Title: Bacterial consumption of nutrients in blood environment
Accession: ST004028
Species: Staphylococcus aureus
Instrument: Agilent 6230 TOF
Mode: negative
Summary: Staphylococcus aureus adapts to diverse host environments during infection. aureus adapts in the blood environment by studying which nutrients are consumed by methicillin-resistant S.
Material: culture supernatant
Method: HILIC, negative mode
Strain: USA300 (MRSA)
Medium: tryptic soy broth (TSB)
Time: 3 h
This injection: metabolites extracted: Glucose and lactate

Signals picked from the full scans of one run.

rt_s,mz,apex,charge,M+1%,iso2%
205,537.160,1.7e4,-,-,-
205,709.253,1.2e4,1,38,-
205,261.062,1.0e4,-,-,-
205,575.061,7.0e3,-,-,-
205,471.279,6.6e3,-,-,-
205,755.284,6.4e3,-,-,-
206,507.075,2.7e4,1,21,-
206,691.274,1.4e4,-,-,-
206,521.177,1.1e4,-,-,-
206,923.141,1.1e4,-,-,-
206,671.229,1.1e4,-,-,-
206,655.234,1.0e4,-,-,-
206,871.172,6.8e3,-,-,-
206,656.298,6.5e3,-,-,-
206,1148.240,6.4e3,-,-,-
207,901.159,4.8e4,1,31,14
207,832.392,1.9e4,-,-,-
207,861.141,1.1e4,-,-,-
207,714.330,8.6e3,-,-,-
207,1028.272,7.8e3,-,-,-
208,617.237,8.9e3,-,-,-
208,480.093,8.3e3,-,-,-
208,845.418,6.6e3,-,-,-
209,839.159,4.2e4,-,-,-
209,681.208,6.5e3,-,-,-
209,692.279,6.3e3,-,-,-
210,803.182,2.2e4,1,34,-
210,507.135,1.0e4,-,-,-
210,844.428,8.9e3,-,-,-
211,1145.799,6.6e3,2,222,-
211,487.036,6.3e3,-,-,-
212,456.105,4.0e4,1,29,-
212,1145.299,3.0e4,1,48,20
212,634.256,2.2e4,-,-,-
212,477.010,1.1e4,-,-,-
212,214.081,9.9e3,-,-,-
212,545.199,8.7e3,-,-,-
212,431.133,7.2e3,-,-,-
213,741.183,4.9e4,1,27,39
213,831.386,4.2e4,-,-,-
